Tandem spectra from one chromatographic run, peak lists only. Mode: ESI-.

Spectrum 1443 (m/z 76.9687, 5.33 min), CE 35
76.969:100 59.966:3 59.984:2

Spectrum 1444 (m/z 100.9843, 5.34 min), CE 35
56.995:100 74.993:57 58.029:40 60.992:37 63.942:29 63.884:26 84.117:23 60.063:22 63.902:21 82.967:20

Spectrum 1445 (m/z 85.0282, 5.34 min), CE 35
85.028:100 68.955:52 75.902:8 79.040:8 79.893:8 76.015:7

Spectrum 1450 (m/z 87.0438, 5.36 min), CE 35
87.044:100 83.206:4 66.644:4 70.113:4 85.057:4 72.612:4 75.616:3 54.851:3 79.361:3

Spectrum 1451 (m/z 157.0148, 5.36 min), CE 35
157.015:100 93.053:58 90.970:21 130.040:18 92.049:14 79.980:6 74.993:6 115.029:4 78.972:4 65.013:3

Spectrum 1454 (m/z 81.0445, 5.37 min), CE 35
81.045:100 65.013:19 64.018:6

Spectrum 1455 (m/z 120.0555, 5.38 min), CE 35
120.056:100 61.987:19 79.029:3 61.071:3 65.997:3 72.882:2

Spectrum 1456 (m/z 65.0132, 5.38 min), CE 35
65.013:100 64.005:2 64.988:2 64.969:2

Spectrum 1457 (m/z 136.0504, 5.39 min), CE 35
136.051:100 63.961:63 118.040:60 65.013:49 104.052:43

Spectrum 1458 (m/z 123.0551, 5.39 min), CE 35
81.045:100 123.055:92 82.029:32 56.995:22 65.013:19 58.029:15 64.018:12

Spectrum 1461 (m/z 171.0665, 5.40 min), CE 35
171.067:100 96.959:44 65.013:37 144.056:28 130.040:24 89.013:21 127.076:21 105.045:20 129.045:15 127.111:12 66.941:8 100.039:8 64.074:8 81.875:8

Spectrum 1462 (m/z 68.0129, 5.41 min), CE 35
68.013:100 50.002:43 54.740:2

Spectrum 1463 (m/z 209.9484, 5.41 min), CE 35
61.987:100 209.949:50 141.000:9 156.012:8

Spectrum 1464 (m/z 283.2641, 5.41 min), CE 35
283.264:100

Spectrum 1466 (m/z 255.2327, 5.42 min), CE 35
255.233:100

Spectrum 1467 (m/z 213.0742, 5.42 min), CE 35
213.078:100 64.969:22 149.116:13 63.961:10 147.100:8 142.004:5 141.001:4 93.053:3 92.049:3 136.043:3 157.015:2 148.112:2 156.012:2 137.046:2

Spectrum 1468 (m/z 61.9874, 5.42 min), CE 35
61.987:100

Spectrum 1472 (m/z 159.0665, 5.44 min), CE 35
78.918:100 61.987:45 159.067:42 65.013:24 118.941:20 132.056:20 93.053:19 115.075:15 106.040:11 97.065:9 113.096:9 118.040:8 119.048:8 74.993:7

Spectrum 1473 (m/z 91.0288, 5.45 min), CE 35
91.029:100 74.990:31 50.002:29 59.966:7 75.961:4 64.018:4 59.013:3 65.013:2 60.891:1

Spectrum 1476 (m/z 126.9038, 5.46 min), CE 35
126.904:100

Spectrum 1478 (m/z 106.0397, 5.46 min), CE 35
106.040:100 65.013:14 64.018:11 59.995:1 79.029:1

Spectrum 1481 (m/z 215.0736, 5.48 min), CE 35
215.074:100 66.965:24 149.116:15 65.957:12 147.100:10 144.008:6 144.000:5 93.053:4 92.049:3 142.996:3 138.039:3 159.011:2 139.042:2 158.007:2

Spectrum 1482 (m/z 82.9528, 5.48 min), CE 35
82.953:100 66.958:6

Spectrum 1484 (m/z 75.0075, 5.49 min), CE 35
75.008:100 59.966:51 73.223:6 54.459:6 53.343:6 54.466:6 57.158:5 64.572:5 59.647:5 64.206:5 64.608:5 53.932:5

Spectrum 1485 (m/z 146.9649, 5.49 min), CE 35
61.987:100

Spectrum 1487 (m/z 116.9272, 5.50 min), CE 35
116.927:100 99.925:20 90.008:4 73.028:2 72.899:1

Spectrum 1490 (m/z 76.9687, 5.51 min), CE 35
76.969:100 59.966:4 59.984:2

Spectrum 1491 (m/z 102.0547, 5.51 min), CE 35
102.055:100 73.028:68 61.987:63

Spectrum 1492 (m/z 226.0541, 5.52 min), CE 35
156.012:100 57.033:84 61.987:81 226.054:62 141.001:28 92.049:9 63.961:5

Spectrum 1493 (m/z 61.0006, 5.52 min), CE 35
60.992:100

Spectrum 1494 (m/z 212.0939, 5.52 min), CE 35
64.969:100 148.112:60 63.961:49 141.001:45 146.097:36 92.049:27 136.043:23 156.012:18

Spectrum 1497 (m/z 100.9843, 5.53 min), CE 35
56.995:100 60.992:55 74.993:47 58.029:28 84.950:22 88.872:21

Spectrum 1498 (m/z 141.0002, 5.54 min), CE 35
74.993:100 63.961:38 141.001:34 75.983:7 93.033:7 97.077:6 75.880:6 128.863:5 98.934:5

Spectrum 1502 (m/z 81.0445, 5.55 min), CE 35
81.045:100 65.013:19 64.018:5

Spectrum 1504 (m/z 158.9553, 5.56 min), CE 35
78.918:100 65.013:38 132.056:34 106.040:25 118.040:17 118.941:17 61.987:15 93.053:15 115.075:12 158.955:11 91.029:10 74.993:9 136.952:8 119.048:7

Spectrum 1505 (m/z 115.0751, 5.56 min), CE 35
115.075:100 59.013:18 71.049:18 73.039:8 87.076:5 87.960:5 84.991:5 78.884:4

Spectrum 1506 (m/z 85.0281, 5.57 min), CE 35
85.028:100 68.955:38 55.916:7

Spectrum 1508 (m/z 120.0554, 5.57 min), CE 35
120.056:100 61.987:13 65.013:4 79.029:3 65.997:3 61.895:3 99.860:2 51.935:2 70.053:2 63.064:2

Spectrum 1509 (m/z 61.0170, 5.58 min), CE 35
60.992:100

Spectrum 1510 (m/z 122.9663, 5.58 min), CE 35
81.045:100 82.029:30 56.995:25 58.029:19 65.013:14 64.018:11 61.912:7 72.892:7 59.984:7 56.040:7

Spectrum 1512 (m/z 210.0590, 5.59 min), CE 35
61.987:100 210.059:22 141.001:15 156.012:12

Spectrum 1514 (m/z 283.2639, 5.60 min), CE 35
283.264:100

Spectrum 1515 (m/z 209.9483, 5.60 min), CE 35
61.987:100 209.949:51 141.001:17 156.012:14

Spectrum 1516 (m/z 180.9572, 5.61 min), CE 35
74.993:100 140.964:45 61.987:16 158.975:15 95.975:11 96.959:6 78.958:5

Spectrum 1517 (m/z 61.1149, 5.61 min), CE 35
60.992:100

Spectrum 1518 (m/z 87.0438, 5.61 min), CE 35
87.044:100 70.074:3 62.004:3 57.261:3 58.590:3 59.868:3

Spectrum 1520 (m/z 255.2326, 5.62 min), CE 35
255.233:100

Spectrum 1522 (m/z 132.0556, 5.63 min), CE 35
91.029:100 132.056:98 67.029:75 105.045:33 81.045:22 65.013:20 93.000:13 77.013:9 64.018:7

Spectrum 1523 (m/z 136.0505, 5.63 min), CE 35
136.051:100 63.961:36 65.013:35 118.039:33 90.940:30 64.007:29

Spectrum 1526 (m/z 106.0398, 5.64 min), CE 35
106.040:100 65.013:16 64.018:12 88.943:1 60.024:1

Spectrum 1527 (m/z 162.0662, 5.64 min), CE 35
56.995:100 122.966:52 121.051:52 61.987:34 140.977:21 136.051:17 82.040:10 120.044:10 120.056:8 66.008:6 78.918:6 95.060:6 81.045:5 67.029:4

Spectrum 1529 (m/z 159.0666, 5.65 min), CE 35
78.918:100 61.987:36 159.066:30 65.013:27 132.055:15 93.053:14 118.941:14 118.040:13 106.040:11 115.075:9 91.029:8 74.993:7 119.048:7 113.096:6

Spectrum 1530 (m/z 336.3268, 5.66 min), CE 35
336.327:100 274.881:3 61.987:3 58.029:2 318.889:2 97.086:2

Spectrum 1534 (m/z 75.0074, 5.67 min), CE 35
75.008:100 59.966:36 72.640:5 66.693:5 56.835:5 66.579:5

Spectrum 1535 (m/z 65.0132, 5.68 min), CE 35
65.013:100 55.048:1

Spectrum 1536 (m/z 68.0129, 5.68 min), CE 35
68.013:100 50.002:37 65.997:4 58.711:1

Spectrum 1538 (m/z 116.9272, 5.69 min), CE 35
116.927:100 99.925:19 90.008:3 73.028:2 57.033:1 71.049:1

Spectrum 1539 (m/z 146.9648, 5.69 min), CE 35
61.987:100

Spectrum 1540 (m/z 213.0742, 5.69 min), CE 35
213.078:100 64.969:22 149.116:12 63.961:10 147.100:7 142.004:5 141.001:4 92.049:3 93.053:3 136.043:2 157.015:2 137.046:2 156.012:2 65.968:1

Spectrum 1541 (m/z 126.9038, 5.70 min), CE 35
126.904:100

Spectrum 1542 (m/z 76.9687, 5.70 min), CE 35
76.969:100 59.966:3 59.984:3

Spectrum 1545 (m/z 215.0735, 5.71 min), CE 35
215.074:100 66.965:22 149.116:13 65.957:11 147.100:8 144.000:5 144.008:5 93.053:4 92.049:3 142.996:3 138.038:3 139.042:2 158.007:2 159.011:2

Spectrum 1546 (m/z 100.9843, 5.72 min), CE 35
56.995:100 60.992:41 74.993:39 58.029:33 84.025:26 61.987:25

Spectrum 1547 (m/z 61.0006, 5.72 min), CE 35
60.992:100

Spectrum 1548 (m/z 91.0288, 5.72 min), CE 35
91.029:100 74.990:35 50.002:22 64.018:5 59.966:5 59.013:4 75.961:2 69.974:2

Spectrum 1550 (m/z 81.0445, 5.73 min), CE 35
81.045:100 65.013:19 64.018:5

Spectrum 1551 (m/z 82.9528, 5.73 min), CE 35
82.953:100 66.958:5

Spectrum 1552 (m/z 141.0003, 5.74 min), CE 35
74.993:100 63.961:25 141.001:24 93.033:6

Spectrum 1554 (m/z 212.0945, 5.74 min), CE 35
64.969:100 148.112:60 63.961:49 141.001:43 146.097:37 92.049:28 136.043:22 156.012:21

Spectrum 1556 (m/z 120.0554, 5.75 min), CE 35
120.056:100 61.987:18 79.029:4 103.919:4 88.121:3 68.057:3

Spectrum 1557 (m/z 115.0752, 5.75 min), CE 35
115.075:100 59.013:16 71.049:13 73.040:10 71.013:7 97.930:5 63.964:4

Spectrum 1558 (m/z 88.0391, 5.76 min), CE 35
88.039:100 76.001:26 85.885:23 52.082:22 70.057:21

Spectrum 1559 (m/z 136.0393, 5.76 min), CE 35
61.987:100 65.997:89 132.833:74 116.082:74 136.040:73 86.948:68 79.956:68 72.893:65 70.016:62

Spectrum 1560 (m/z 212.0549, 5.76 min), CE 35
64.969:100 148.112:60 63.961:51 141.001:42 146.097:40 92.049:29 136.043:24 156.012:20

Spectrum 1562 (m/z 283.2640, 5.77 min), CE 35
283.264:100

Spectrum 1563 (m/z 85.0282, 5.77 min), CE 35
85.028:100 68.955:41 76.009:8

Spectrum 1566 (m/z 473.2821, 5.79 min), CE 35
473.283:100 205.159:7 457.253:4 340.697:1 308.131:1 369.185:1 55.042:1 308.182:1 316.296:1 273.042:1 240.090:1 67.015:1

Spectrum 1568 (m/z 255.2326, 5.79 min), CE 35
255.233:100

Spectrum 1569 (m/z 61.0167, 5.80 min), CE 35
60.992:100

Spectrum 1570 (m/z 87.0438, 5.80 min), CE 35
87.044:100 72.993:4 67.058:3

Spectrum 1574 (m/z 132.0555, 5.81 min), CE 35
91.029:100 132.056:77 67.029:67 105.045:32 81.045:15 65.013:15 93.000:11 77.013:10 64.018:9 81.076:6 78.937:6

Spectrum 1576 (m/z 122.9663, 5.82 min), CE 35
81.045:100 56.995:33 82.029:26 58.029:21 64.018:16 59.984:15 76.044:10 92.080:10 60.065:8

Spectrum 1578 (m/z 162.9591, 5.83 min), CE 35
56.995:100 122.966:48 121.051:43 140.977:32 61.987:28 162.959:10 136.050:8 82.040:6 120.055:5 78.918:4

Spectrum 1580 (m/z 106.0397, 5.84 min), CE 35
106.040:100 65.013:15 64.018:11 59.995:2

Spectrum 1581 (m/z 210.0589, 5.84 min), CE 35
210.059:100 61.987:91 141.001:70 156.012:52 64.969:14 63.961:14 92.049:7 183.067:5

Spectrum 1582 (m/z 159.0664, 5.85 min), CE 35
78.918:100 159.066:56 132.056:53 65.013:42 61.987:36 106.040:26 118.941:24 118.040:15 119.048:14 74.992:13 93.053:12 113.096:10 97.065:10 115.075:9

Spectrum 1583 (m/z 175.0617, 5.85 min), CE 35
175.061:100 156.943:76 134.035:66 133.051:42 156.950:35 83.013:34 72.877:33 114.838:33 72.892:31 72.995:30 151.111:29

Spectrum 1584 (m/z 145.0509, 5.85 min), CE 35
118.040:100 145.051:41 77.013:12 72.994:8 70.910:7 109.020:7 59.991:7

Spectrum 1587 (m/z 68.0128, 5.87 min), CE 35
68.013:100 50.002:35 65.997:3

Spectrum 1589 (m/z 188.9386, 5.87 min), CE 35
188.939:100 56.995:95 59.984:14 147.067:7 61.987:5 102.055:5 65.013:4 106.040:4

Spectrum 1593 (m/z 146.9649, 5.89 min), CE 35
61.987:100

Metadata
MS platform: Q Exactive
Latitude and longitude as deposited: 48.15 N, 123.01 W
Method: HILIC negative mode DDA
Material: marine particulate matter on filter
Treatment: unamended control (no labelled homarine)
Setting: Puget Sound seawater, 8 m depth, summer
Time: 0 hours
Data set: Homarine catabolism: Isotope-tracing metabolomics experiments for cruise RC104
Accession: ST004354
